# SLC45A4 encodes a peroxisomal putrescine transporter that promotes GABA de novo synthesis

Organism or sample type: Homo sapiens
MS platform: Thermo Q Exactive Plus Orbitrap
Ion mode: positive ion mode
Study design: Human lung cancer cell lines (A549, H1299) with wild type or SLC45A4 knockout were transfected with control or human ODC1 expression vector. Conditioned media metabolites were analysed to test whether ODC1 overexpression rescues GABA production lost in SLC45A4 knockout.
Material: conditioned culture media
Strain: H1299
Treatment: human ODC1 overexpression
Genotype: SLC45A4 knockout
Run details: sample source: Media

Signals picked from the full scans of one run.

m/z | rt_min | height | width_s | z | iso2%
254.005 | 7.94 | 1.7e5 | 113 | - | -
225.052 | 7.95 | 1.5e5 | 120 | - | -
182.978 | 7.96 | 2.5e5 | 156 | - | -
258.110 | 7.96 | 2.4e5 | 9 | 1 | -
280.092 | 7.98 | 4.6e4 | 8 | - | -
591.938 | 8.02 | 5.4e4 | 1 | - | -
269.016 | 8.05 | 1.3e5 | 66 | - | -
230.989 | 8.08 | 1.1e5 | 75 | - | -
182.123 | 8.08 | 1.3e5 | 12 | - | -
591.938 | 8.08 | 7.2e4 | 2 | - | -
574.912 | 8.08 | 5.1e4 | 1 | - | -
591.938 | 8.13 | 5.0e4 | 1 | - | -
160.062 | 8.18 | 4.7e4 | 89 | - | -
232.023 | 8.18 | 5.6e4 | 64 | - | -
591.939 | 8.19 | 4.7e4 | 2 | - | -
166.098 | 8.23 | 6.2e4 | 547 | - | -
233.005 | 8.24 | 5.1e4 | 51 | - | -
481.317 | 8.25 | 5.0e4 | 12 | - | -
232.047 | 8.29 | 4.6e4 | 70 | - | -
584.859 | 8.31 | 4.9e4 | 17 | - | -
322.213 | 8.31 | 4.8e4 | 89 | - | -
540.331 | 8.35 | 6.9e4 | 27 | - | -
672.409 | 8.35 | 5.8e4 | 17 | - | -
220.044 | 8.35 | 5.0e4 | 33 | - | -
197.968 | 8.35 | 4.6e4 | 70 | - | -
606.370 | 8.36 | 8.2e4 | 25 | - | -
628.383 | 8.36 | 7.4e4 | 19 | 2 | -
451.289 | 8.36 | 4.8e4 | 18 | - | -
177.038 | 8.36 | 9.4e4 | 82 | - | -
584.357 | 8.36 | 7.9e4 | 24 | - | -
205.033 | 8.36 | 5.7e4 | 131 | - | -
429.275 | 8.37 | 4.8e4 | 10 | - | -
241.148 | 8.37 | 4.5e4 | 76 | - | -
169.170 | 8.39 | 4.7e4 | 65 | - | -
124.087 | 8.40 | 2.5e5 | 570 | - | -
562.344 | 8.40 | 9.0e4 | 28 | - | -
323.197 | 8.40 | 4.5e4 | 44 | - | -
172.058 | 8.41 | 8.0e4 | 116 | - | -
650.396 | 8.41 | 6.4e4 | 20 | - | -
309.218 | 8.41 | 5.1e4 | 128 | - | -
178.881 | 8.41 | 4.9e4 | 82 | - | -
496.304 | 8.41 | 5.1e4 | 17 | - | -
481.317 | 8.42 | 5.2e4 | 15 | - | -
319.040 | 8.43 | 1.1e5 | 10 | - | -
297.058 | 8.45 | 2.7e5 | 10 | - | -
185.165 | 8.46 | 5.6e4 | 163 | - | -
275.110 | 8.46 | 5.0e4 | 96 | - | -
206.078 | 8.47 | 5.2e4 | 64 | - | -
203.934 | 8.48 | 1.2e5 | 108 | - | -
200.034 | 8.48 | 4.5e4 | 52 | - | -
178.059 | 8.49 | 5.7e4 | 55 | - | -
134.118 | 8.49 | 5.3e4 | 90 | - | -
402.212 | 8.52 | 5.1e4 | 6 | - | -
115.123 | 8.54 | 6.8e4 | 163 | - | -
564.360 | 8.54 | 4.5e4 | 84 | - | -
184.889 | 8.55 | 1.0e5 | 39 | - | -
267.144 | 8.57 | 4.7e4 | 90 | - | -
200.968 | 8.59 | 4.6e4 | 57 | - | -
111.056 | 8.60 | 2.9e5 | 204 | - | -
158.137 | 8.63 | 2.2e5 | 143 | - | -
446.260 | 8.65 | 4.6e4 | 35 | - | -
186.996 | 8.67 | 7.3e4 | 29 | - | -
208.935 | 8.67 | 7.1e4 | 103 | - | -
481.317 | 8.69 | 4.7e4 | 37 | - | -
116.090 | 8.71 | 5.2e4 | 129 | - | -
203.223 | 8.73 | 1.2e5 | 57 | - | -
155.076 | 8.74 | 5.7e4 | 554 | - | -
151.197 | 8.74 | 5.3e4 | 58 | - | -
110.072 | 8.75 | 1.2e5 | 139 | - | -
150.065 | 8.75 | 6.7e4 | 7 | - | -
171.077 | 8.76 | 6.7e4 | 7 | - | -
291.950 | 8.77 | 9.6e4 | 7 | - | -
214.007 | 8.77 | 1.4e5 | 8 | - | -
313.932 | 8.77 | 1.2e5 | 8 | - | -
361.060 | 8.77 | 6.6e4 | 5 | - | -
217.106 | 8.78 | 1.2e5 | 9 | - | -
111.017 | 8.78 | 6.4e4 | 80 | - | -
129.139 | 8.79 | 4.9e4 | 59 | - | -
117.066 | 8.79 | 6.2e4 | 131 | - | -
140.057 | 8.79 | 5.0e4 | 42 | - | -
252.171 | 8.80 | 6.0e4 | 45 | - | -
159.970 | 8.80 | 4.5e4 | 45 | - | -
152.203 | 8.82 | 2.1e5 | 61 | - | -
225.073 | 8.82 | 7.3e4 | 75 | - | -
119.086 | 8.84 | 4.5e4 | 5 | - | -
163.907 | 8.86 | 4.6e4 | 90 | - | -
114.103 | 8.94 | 2.8e5 | 143 | - | -
178.009 | 8.95 | 1.5e5 | 17 | - | -
217.107 | 8.95 | 1.1e5 | 17 | - | -
102.067 | 8.95 | 2.6e5 | 597 | - | -
173.129 | 8.95 | 5.7e4 | 163 | - | -
150.113 | 8.95 | 4.5e4 | 22 | - | -
204.994 | 8.96 | 4.8e4 | 56 | - | -
166.052 | 8.99 | 5.2e4 | 57 | - | -
184.046 | 8.99 | 4.7e4 | 54 | - | -
150.179 | 9.00 | 4.9e4 | 56 | - | -
119.086 | 9.04 | 4.6e4 | 17 | - | -
93.022 | 9.05 | 4.7e4 | 66 | - | -
280.954 | 9.05 | 8.9e4 | 69 | - | -
200.023 | 9.06 | 2.4e5 | 60 | - | -
241.050 | 9.06 | 1.9e5 | 61 | - | -
355.012 | 9.07 | 5.3e4 | 6 | - | -
167.049 | 9.07 | 6.1e4 | 70 | - | -
217.107 | 9.10 | 1.0e5 | 4 | - | -
239.978 | 9.11 | 5.3e4 | 87 | - | -
144.928 | 9.13 | 6.8e4 | 44 | - | -
217.107 | 9.16 | 1.1e5 | 4 | - | -
180.979 | 9.16 | 5.3e4 | 32 | - | -
265.177 | 9.17 | 1.4e5 | 87 | - | -
262.982 | 9.18 | 9.1e4 | 35 | - | -
75.101 | 9.18 | 4.6e4 | 78 | - | -
76.076 | 9.19 | 4.7e4 | 70 | - | -
584.357 | 9.20 | 5.8e4 | 29 | - | -
222.005 | 9.22 | 1.6e5 | 66 | - | -
111.067 | 9.23 | 7.1e4 | 537 | - | -
87.067 | 9.34 | 5.5e4 | 76 | - | -
207.124 | 9.35 | 4.6e4 | 109 | - | -
262.113 | 9.36 | 4.6e4 | 24 | - | -
481.317 | 9.37 | 5.0e4 | 7 | - | -
123.085 | 9.37 | 6.2e4 | 34 | - | -
146.093 | 9.38 | 5.7e4 | 88 | - | -
342.177 | 9.39 | 5.3e4 | 13 | - | -
178.073 | 9.39 | 4.5e4 | 53 | - | -
337.105 | 9.39 | 2.8e5 | 112 | 1 | -
199.999 | 9.39 | 9.5e4 | 14 | - | -
160.097 | 9.39 | 5.8e4 | 127 | - | -
399.178 | 9.40 | 5.8e4 | 23 | - | -
284.134 | 9.40 | 5.3e4 | 14 | - | -
197.090 | 9.40 | 7.9e4 | 76 | - | -
366.140 | 9.41 | 5.8e4 | 116 | - | -
99.045 | 9.41 | 5.7e4 | 110 | - | -
254.980 | 9.41 | 5.1e4 | 18 | - | -
213.160 | 9.41 | 4.8e4 | 110 | - | -
257.100 | 9.42 | 3.2e5 | 75 | - | -
189.074 | 9.42 | 1.8e5 | 74 | - | -
178.023 | 9.42 | 7.1e4 | 81 | - | -
232.023 | 9.42 | 5.3e4 | 36 | - | -
116.046 | 9.42 | 1.6e5 | 48 | - | -
298.150 | 9.42 | 6.3e4 | 28 | - | -
153.077 | 9.42 | 5.2e4 | 45 | - | -
158.067 | 9.43 | 4.8e4 | 22 | - | -
114.067 | 9.44 | 4.5e4 | 86 | - | -
108.056 | 9.45 | 7.2e4 | 116 | - | -
244.264 | 9.46 | 5.6e4 | 407 | - | -
89.055 | 9.46 | 5.3e4 | 108 | - | -
241.148 | 9.46 | 4.7e4 | 5 | - | -
327.142 | 9.46 | 1.3e5 | 11 | - | -
226.034 | 9.46 | 7.1e4 | 29 | - | -
271.079 | 9.47 | 5.2e4 | 12 | - | -
245.063 | 9.47 | 5.6e4 | 24 | - | -
201.037 | 9.47 | 4.7e4 | 2 | - | -
215.053 | 9.49 | 4.7e4 | 5 | - | -
130.050 | 9.49 | 2.8e5 | 31 | - | -
126.067 | 9.50 | 7.1e4 | 51 | - | -
210.097 | 9.50 | 4.7e4 | 40 | - | -
106.050 | 9.50 | 4.5e4 | 12 | - | -
175.108 | 9.50 | 4.6e4 | 54 | - | -
141.066 | 9.51 | 6.9e4 | 203 | - | -
200.128 | 9.52 | 2.0e5 | 91 | - | -
195.114 | 9.52 | 1.2e5 | 492 | - | -
284.186 | 9.52 | 6.9e4 | 93 | - | -
277.974 | 9.52 | 6.8e4 | 11 | - | -
144.935 | 9.52 | 5.9e4 | 11 | - | -
179.118 | 9.52 | 5.9e4 | 71 | - | -
222.149 | 9.52 | 4.7e4 | 112 | - | -
260.002 | 9.52 | 4.5e4 | 7 | - | -
184.097 | 9.52 | 5.0e4 | 15 | - | -
131.057 | 9.52 | 5.0e4 | 33 | - | -
399.250 | 9.53 | 1.0e5 | 41 | - | -
165.076 | 9.53 | 7.7e4 | 53 | - | -
138.030 | 9.53 | 7.3e4 | 58 | - | -
264.884 | 9.53 | 5.7e4 | 8 | - | -
256.264 | 9.53 | 5.5e4 | 31 | - | -
128.071 | 9.53 | 5.5e4 | 118 | - | -
438.379 | 9.53 | 4.5e4 | 18 | - | -
262.165 | 9.54 | 4.6e4 | 13 | - | -
377.882 | 9.54 | 4.5e4 | 4 | - | -
240.108 | 9.55 | 7.7e4 | 16 | - | -
137.983 | 9.55 | 2.4e5 | 7 | - | -
184.036 | 9.55 | 1.5e5 | 8 | - | -
183.052 | 9.55 | 1.4e5 | 44 | - | -
158.913 | 9.55 | 1.2e5 | 11 | - | -
133.028 | 9.55 | 9.3e4 | 5 | - | -
188.092 | 9.55 | 5.2e4 | 93 | - | -
277.128 | 9.56 | 2.9e5 | 204 | - | -
294.155 | 9.56 | 2.2e5 | 220 | - | -
252.977 | 9.56 | 1.5e5 | 6 | - | -
240.906 | 9.56 | 9.6e4 | 7 | - | -
437.815 | 9.56 | 8.2e4 | 6 | - | -
276.196 | 9.56 | 6.7e4 | 16 | - | -
442.770 | 9.56 | 5.4e4 | 5 | - | -
240.131 | 9.56 | 5.3e4 | 47 | - | -
380.255 | 9.56 | 5.2e4 | 43 | - | -
230.140 | 9.56 | 5.1e4 | 250 | - | -
97.065 | 9.56 | 4.5e4 | 13 | - | -
432.860 | 9.56 | 8.1e4 | 5 | - | -
243.065 | 9.56 | 6.5e4 | 48 | - | -
198.113 | 9.56 | 5.6e4 | 85 | - | -
309.218 | 9.56 | 5.3e4 | 111 | - | -
302.197 | 9.56 | 4.9e4 | 112 | - | -
